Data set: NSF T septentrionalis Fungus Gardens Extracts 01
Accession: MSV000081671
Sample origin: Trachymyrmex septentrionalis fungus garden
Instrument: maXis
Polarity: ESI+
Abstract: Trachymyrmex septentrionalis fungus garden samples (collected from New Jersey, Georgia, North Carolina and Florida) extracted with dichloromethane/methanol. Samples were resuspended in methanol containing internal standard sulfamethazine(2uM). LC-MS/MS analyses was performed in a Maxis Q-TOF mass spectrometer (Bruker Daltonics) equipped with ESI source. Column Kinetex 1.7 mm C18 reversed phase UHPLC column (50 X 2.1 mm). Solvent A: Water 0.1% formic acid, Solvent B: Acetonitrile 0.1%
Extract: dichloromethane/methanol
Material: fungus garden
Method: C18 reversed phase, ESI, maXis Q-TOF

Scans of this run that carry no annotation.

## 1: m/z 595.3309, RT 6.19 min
VERY STRONG | 335.152 353.164
STRONG | 317.144
MEDIUM | 336.156 354.167 539.261
WEAK | 297.097 318.152 355.183 483.199

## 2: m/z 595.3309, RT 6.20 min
VERY STRONG | 335.154 353.160
STRONG | 317.138
MEDIUM | 297.101 299.208 301.174 336.152 354.167 355.169 369.152 399.173 428.139 435.108 472.095 531.047 539.275 540.259
WEAK | 231.052 269.072 298.106 351.021 372.174

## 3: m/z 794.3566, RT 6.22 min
VERY STRONG | 794.354
STRONG | 734.335
MEDIUM | 674.309 735.333
WEAK | 205.107 262.992 292.204 293.202 323.155 323.196 352.226 353.228 399.044 412.244 452.098 456.039 614.290 630.572 640.700 655.807 736.348 749.231

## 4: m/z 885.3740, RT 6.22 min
VERY STRONG | 885.378
STRONG | 825.355
MEDIUM | 443.244 765.319 826.356
WEAK | 290.103 335.140 355.198 389.247 409.240 421.148 514.695 584.925 617.061 623.644 650.727 652.764 827.374 849.411 864.448 866.090 883.371

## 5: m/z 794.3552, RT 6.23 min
VERY STRONG | 794.353
STRONG | 734.332
MEDIUM | 292.205 674.321 735.329
WEAK | 199.109 238.904 310.986 320.189 352.224 361.121 365.269 432.256 434.239 521.649 525.019 550.219 614.296 615.313 616.315 675.322 735.381

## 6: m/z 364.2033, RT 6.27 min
VERY STRONG | 364.204
MEDIUM | 245.115 284.293
WEAK | 201.011 218.099 231.104 233.087 243.097 246.125 250.138 256.109 271.139 286.158 290.262 297.150 308.252 324.804 328.115 337.208 341.258 362.203 362.269

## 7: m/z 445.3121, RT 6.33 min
VERY STRONG | 445.314
MEDIUM | 362.191
WEAK | 173.079 187.109 188.117 205.131 220.141 247.128 324.107 332.211 334.818 339.036 351.145 353.145 363.187 364.195 364.221 373.096 411.392 423.165

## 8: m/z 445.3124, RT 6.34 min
VERY STRONG | 445.313
MEDIUM | 362.193
WEAK | 187.108 195.064 196.966 201.135 224.855 225.045 234.186 262.018 325.138 331.195 350.829 363.195 363.239 379.090 387.081 394.165 408.183 425.155 427.203 438.192

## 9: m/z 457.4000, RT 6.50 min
VERY STRONG | 380.315 457.398
STRONG | 398.323
MEDIUM | 265.256 280.211 282.272 362.318 453.141
WEAK | 278.960 281.021 301.040 344.150 353.238 354.893 359.250 393.340 401.156 421.137 438.220

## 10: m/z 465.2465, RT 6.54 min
VERY STRONG | 465.248
MEDIUM | 279.909 335.180
WEAK | 236.127 275.147 289.233 294.956 320.807 341.040 359.282 362.986 365.059 367.263 368.261 375.025 376.290 393.044 409.267 411.013 442.263 449.245

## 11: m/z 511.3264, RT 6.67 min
VERY STRONG | 267.157
MEDIUM | 211.002 257.084 262.141 265.870 268.164 296.875 340.150 385.145
WEAK | 224.061 239.109 244.112 264.828 266.803 358.157 373.377 399.001 408.038 430.322 476.129 503.175

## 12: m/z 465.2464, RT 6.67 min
VERY STRONG | 465.246
MEDIUM | 385.302
WEAK | 181.098 184.977 195.059 198.960 221.021 221.118 221.147 229.103 252.028 255.155 271.089 316.925 356.095 372.871 384.292 385.413 412.065 412.905 435.337 448.323

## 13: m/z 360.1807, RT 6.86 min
VERY STRONG | 189.036 245.114 246.126 307.058
STRONG | 271.145
MEDIUM | 197.915 228.086 246.284 262.968

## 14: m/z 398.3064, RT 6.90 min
VERY STRONG | 398.302
MEDIUM | 173.132 197.133
WEAK | 185.134 199.110 199.152 212.168 216.097 231.112 238.161 239.136 245.020 253.191 255.208 256.214 259.144 283.101 284.960 304.702 320.200 324.216 379.311

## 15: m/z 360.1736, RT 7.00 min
VERY STRONG | 244.112
STRONG | 360.176
MEDIUM | 217.053 222.096 230.106 231.109 243.099 244.003 245.117 248.131 250.989 259.866 260.171 269.116 271.085 276.232 315.083 316.124 345.289
WEAK | 247.833 340.108 342.100

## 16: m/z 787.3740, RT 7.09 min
VERY STRONG | 405.185
STRONG | 406.186
MEDIUM | 403.171 404.169
WEAK | 255.234 283.237 359.189 372.862 387.169 406.258 407.187 407.226 409.235 462.877 488.930 530.748 545.184 647.341 703.075 727.388 769.161 770.394

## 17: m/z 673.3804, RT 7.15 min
VERY STRONG | 255.159
STRONG | 173.087 256.164 401.222 445.242
MEDIUM | 199.092 208.996 217.109 229.143 348.285 354.208 383.209 384.203 404.196 409.165 412.168 459.719 559.145 573.293 574.282 576.413 673.375

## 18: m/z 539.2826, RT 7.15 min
VERY STRONG | 225.110
STRONG | 226.112 479.258
MEDIUM | 165.098 183.100 198.862 201.113 250.806 272.118 285.128 287.183 292.124 325.147 357.127 367.141 377.974 393.131 415.288 419.080 440.177 455.124 481.293

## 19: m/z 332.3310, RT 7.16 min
VERY STRONG | 240.268 332.328
MEDIUM | 175.057 199.144 241.274 257.133 264.989 275.117 307.158 313.217
WEAK | 237.924 239.875 240.891 241.186 293.227

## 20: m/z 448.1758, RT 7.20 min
VERY STRONG | 404.186 448.176
STRONG | 405.193
MEDIUM | 173.134 185.132 394.197
WEAK | 174.132 213.106 236.131 237.142 255.204 269.190 307.153 327.224 332.193 345.180 363.260 393.197 407.206 421.250 445.293 446.226

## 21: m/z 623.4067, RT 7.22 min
VERY STRONG | 341.207
STRONG | 323.197 357.174
MEDIUM | 191.106 209.120 251.129 269.135 324.199 339.160 342.210 375.187
WEAK | 173.136 192.110 307.702 313.179 358.169 371.170 453.170 463.277 507.276 553.338 595.367

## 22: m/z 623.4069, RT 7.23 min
VERY STRONG | 341.206
STRONG | 191.106 209.118 251.129 269.136 323.199 339.154 357.173
MEDIUM | 173.130 255.226 283.229 313.180 320.186 324.199 332.195 342.209 358.170 371.169 375.192 376.186 565.211 621.350

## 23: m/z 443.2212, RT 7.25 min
VERY STRONG | 441.264
STRONG | 272.060 382.205 393.201
MEDIUM | 210.059 211.951 216.194 223.107 233.091 254.178 272.141 273.066 297.210 312.163 341.176 358.176 375.183 385.171 394.204 402.195 411.165 434.224

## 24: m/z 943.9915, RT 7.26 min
VERY STRONG | 943.992
MEDIUM | 301.296 307.856 448.173 480.108 497.160 522.845 566.310 574.753 576.966 578.251 592.532 593.180 612.240 657.976 664.384 681.666 682.654 683.630 684.755 719.757 756.625

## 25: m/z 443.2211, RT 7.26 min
VERY STRONG | 210.060 254.138 382.200 393.193 441.256
STRONG | 180.053 181.114 184.046 190.123 209.133 232.086 249.088 260.084 269.088 272.062 307.083 328.938 349.052 359.169 410.811 428.117 441.315

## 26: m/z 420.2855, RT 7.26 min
VERY STRONG | 420.284
WEAK | 213.093 254.059 254.209 266.087 266.195 314.124 323.054 337.082 337.161 357.176 375.184 393.199 394.236 395.202 406.237 418.259 418.300

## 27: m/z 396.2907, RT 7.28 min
VERY STRONG | 187.110
MEDIUM | 188.119 213.128 227.146 269.187
WEAK | 171.078 188.042 201.132 206.116 211.113 221.095 221.955 226.143 228.145 255.213 280.121 315.685 337.222 396.288

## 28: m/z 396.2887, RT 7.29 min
VERY STRONG | 187.111
STRONG | 213.127 227.145
MEDIUM | 188.115 199.112 269.190
WEAK | 171.079 198.082 210.100 214.128 227.177 228.146 251.180 252.196 291.148 308.116 336.112 356.220 361.259 379.309 393.196 394.362

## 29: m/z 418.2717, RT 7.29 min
VERY STRONG | 418.272
WEAK | 187.017 202.115 210.932 217.155 232.177 253.970 260.136 262.916 290.204 296.818 297.208 324.198 325.278 365.190 375.016 375.184 387.253 393.195 397.194 401.329 416.381

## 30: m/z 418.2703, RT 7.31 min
VERY STRONG | 418.270
MEDIUM | 189.109 361.210 375.188
WEAK | 195.026 256.215 262.073 271.200 291.175 297.128 306.757 309.227 337.044 357.086 382.266 389.117 393.198 394.199 411.206 416.338

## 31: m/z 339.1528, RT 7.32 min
VERY STRONG | 233.109
MEDIUM | 234.112 234.134 256.259 337.251
WEAK | 233.023 235.111 253.239 257.265 258.076 269.138 282.196 301.098

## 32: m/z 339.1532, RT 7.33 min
VERY STRONG | 233.109
STRONG | 256.264
MEDIUM | 215.124 234.113 253.224 279.036 319.188
WEAK | 213.084 220.131 224.115 233.197 235.121 253.173 255.046 258.271 259.263 273.180 275.083 320.201 321.204 324.160

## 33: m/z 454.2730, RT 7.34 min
VERY STRONG | 239.141
MEDIUM | 217.107 227.076 229.959 247.267 253.192 261.083 268.165 281.140 337.165 369.291 383.251 397.215 434.245 435.159
WEAK | 207.134 244.138 274.888 290.942 323.254 328.237 375.203

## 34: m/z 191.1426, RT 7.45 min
VERY STRONG | 191.140
STRONG | 175.109
WEAK | 176.113 176.123

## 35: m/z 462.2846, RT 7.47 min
VERY STRONG | 462.281
STRONG | 208.133 350.161 402.267
MEDIUM | 181.123 183.133 207.121 209.116 283.185 289.128 289.983 290.126 373.218
WEAK | 190.121 211.021 217.088 323.189 363.266 397.193 403.277 404.271 435.181

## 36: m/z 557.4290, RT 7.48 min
VERY STRONG | 290.207
STRONG | 291.214
MEDIUM | 225.037 275.925 283.141 292.206 293.187 312.257 463.144 502.739
WEAK | 176.105 204.005 229.129 269.026 279.136 307.205 357.237 413.272 489.226 496.828 502.209 504.331

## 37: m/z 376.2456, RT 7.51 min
VERY STRONG | 376.242
STRONG | 316.223
MEDIUM | 204.096 264.121
WEAK | 169.146 188.066 208.003 208.130 215.109 217.103 245.119 246.109 265.128 286.974 292.121 297.060 316.268 317.220 332.163 338.210 339.103 360.200

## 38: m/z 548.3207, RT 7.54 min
VERY STRONG | 488.296 548.314
STRONG | 234.151 489.305
MEDIUM | 171.109 188.157 189.157 207.164 240.128 294.171 302.126 312.175 316.151 376.172 407.247 429.275 436.190 487.312 528.465 545.303 546.344 546.397

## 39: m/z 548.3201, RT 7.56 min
VERY STRONG | 234.148 548.324
STRONG | 252.160 488.300
MEDIUM | 190.131 190.158 206.117 231.148 247.108 250.079 294.172 316.169 335.230 377.179 428.277 438.233 489.304 545.352
WEAK | 233.125 315.147 442.270 457.135

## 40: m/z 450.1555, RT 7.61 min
VERY STRONG | 316.081 394.091
STRONG | 260.017 395.093
MEDIUM | 192.087 199.147 201.099 211.018 227.104 242.118 253.205 255.176 317.085 330.243 346.165 356.109 360.148 396.109 408.245 447.294
WEAK | 236.963 269.145

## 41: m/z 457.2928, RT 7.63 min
VERY STRONG | 457.291
MEDIUM | 190.124 209.116 399.130
WEAK | 180.136 181.122 195.086 196.089 203.140 216.033 221.161 223.148 226.142 227.151 239.063 240.130 243.200 282.126 303.143 341.179 363.063 400.136

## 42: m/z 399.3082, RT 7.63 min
VERY STRONG | 399.308
STRONG | 397.231
MEDIUM | 203.082 229.100 259.085 271.093 285.111 341.193 361.157 375.153 376.178 383.292
WEAK | 185.985 252.176 286.123 366.411 379.313 396.371

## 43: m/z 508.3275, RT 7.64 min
VERY STRONG | 294.171 336.179
STRONG | 248.163 276.159
MEDIUM | 177.140 189.129 201.109 206.076 207.174 230.152 234.148 235.141 267.163 295.175 319.216 323.123 337.199 358.283 361.194 361.237 394.185 448.311

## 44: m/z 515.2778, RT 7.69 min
VERY STRONG | 350.179
STRONG | 350.682
MEDIUM | 185.083 194.083 253.158 311.160 351.180 405.168
WEAK | 192.093 208.087 233.091 241.081 272.136 311.709 351.689 369.155 387.156 389.247 401.138 406.186 433.478 463.100

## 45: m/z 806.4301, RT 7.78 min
VERY STRONG | 806.432
STRONG | 746.418
MEDIUM | 330.210 369.266 634.289 747.411
WEAK | 184.099 284.163 284.217 286.192 323.174 375.223 461.319 500.921 519.311 520.292 566.360 571.320 572.290 654.373 659.920 802.515

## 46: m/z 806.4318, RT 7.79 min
VERY STRONG | 806.434
STRONG | 746.409
MEDIUM | 372.206 391.236 510.264 519.249 537.490 747.419
WEAK | 182.096 197.133 250.145 272.022 312.202 381.114 384.945 398.957 432.251 486.295 514.238 525.281 611.180 650.227

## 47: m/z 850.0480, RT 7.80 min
VERY STRONG | 808.000
MEDIUM | 809.008 846.456
WEAK | 204.139 256.263 275.166 299.270 333.272 386.736 388.263 479.786 487.269 553.270 607.346 619.468 671.397 675.973 792.417 793.499 797.450 846.514 847.464

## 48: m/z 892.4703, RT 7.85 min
VERY STRONG | 892.462
MEDIUM | 292.202 832.440 833.446
WEAK | 191.094 202.160 252.170 263.129 266.141 287.140 381.237 398.235 399.222 457.306 495.230 513.065 587.829 597.414 711.397 720.344 835.482 863.074

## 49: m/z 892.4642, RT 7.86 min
VERY STRONG | 892.464
MEDIUM | 254.185 338.209 518.283 832.423
WEAK | 192.955 212.150 249.094 280.168 326.973 351.120 397.249 440.296 460.959 529.281 549.230 719.254 722.301 757.410 772.435 792.923 837.413

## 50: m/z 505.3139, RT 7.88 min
VERY STRONG | 505.309
MEDIUM | 164.040 213.073 220.073 289.187 294.178 296.821 325.038 326.253 341.018 347.209 353.178 427.343 487.261
WEAK | 245.141 251.151 265.156 387.243 394.311 420.018 442.138 450.212

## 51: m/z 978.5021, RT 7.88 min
VERY STRONG | 978.500
MEDIUM | 304.149 313.234 583.236 605.366 617.369 632.449 733.282 949.393
WEAK | 334.342 364.220 375.164 379.298 464.225 503.283 529.003 557.052 589.519 594.151 617.254 628.006 654.295

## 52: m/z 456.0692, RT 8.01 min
VERY STRONG | 207.004 289.081
STRONG | 290.086
MEDIUM | 179.990 191.992 208.004 255.092 257.109 272.056
WEAK | 177.113 181.002 182.018 185.093 206.158 256.095 280.018 291.077 312.997 331.213 420.256 453.252 454.261

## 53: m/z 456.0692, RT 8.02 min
VERY STRONG | 207.005 289.084
STRONG | 179.991
MEDIUM | 181.000 182.007 191.993 208.005 228.083 244.023 255.096 256.097 258.114 272.056 290.086 291.083
WEAK | 189.049 213.054 259.108 260.245 312.251 399.178 400.280

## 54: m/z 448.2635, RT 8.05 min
VERY STRONG | 366.182
STRONG | 233.097 367.191 448.260
MEDIUM | 205.098 215.083 234.100 245.128 250.121 255.208 321.203 391.300
WEAK | 199.142 216.092 245.226 261.220 275.113 365.051 367.241 428.241 445.285 446.388

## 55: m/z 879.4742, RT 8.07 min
VERY STRONG | 879.468
WEAK | 313.274 368.277 447.155 447.362 495.289 504.308 509.387 509.769 520.190 546.761 550.294 577.076 623.026 623.328 630.379 663.704 717.208 779.524 780.556 821.386 858.250

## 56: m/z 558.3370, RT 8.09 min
VERY STRONG | 239.145
STRONG | 343.202
MEDIUM | 173.090 192.959 201.170 205.085 213.121 240.140 243.151 257.160 265.154 268.088 283.258 285.270 304.258 307.174 359.071 369.248 423.317 482.237 498.333 501.333

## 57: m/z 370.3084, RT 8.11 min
VERY STRONG | 370.313
MEDIUM | 321.206 368.222
WEAK | 182.991 185.131 199.962 200.965 219.095 233.093 256.300 267.201 283.277 284.258 320.199 352.208 368.432

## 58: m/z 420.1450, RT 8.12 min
VERY STRONG | 284.056
MEDIUM | 285.059 286.050
WEAK | 167.996 250.068

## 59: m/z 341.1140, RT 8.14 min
VERY STRONG | 259.036
STRONG | 226.058
MEDIUM | 260.038
WEAK | 175.134 212.045 270.158 294.144 300.996

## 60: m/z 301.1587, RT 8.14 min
VERY STRONG | 223.111
MEDIUM | 190.076 194.077 195.080 195.118 224.114 301.159
WEAK | 180.090 181.063 196.128 197.090 204.093 208.094 225.122
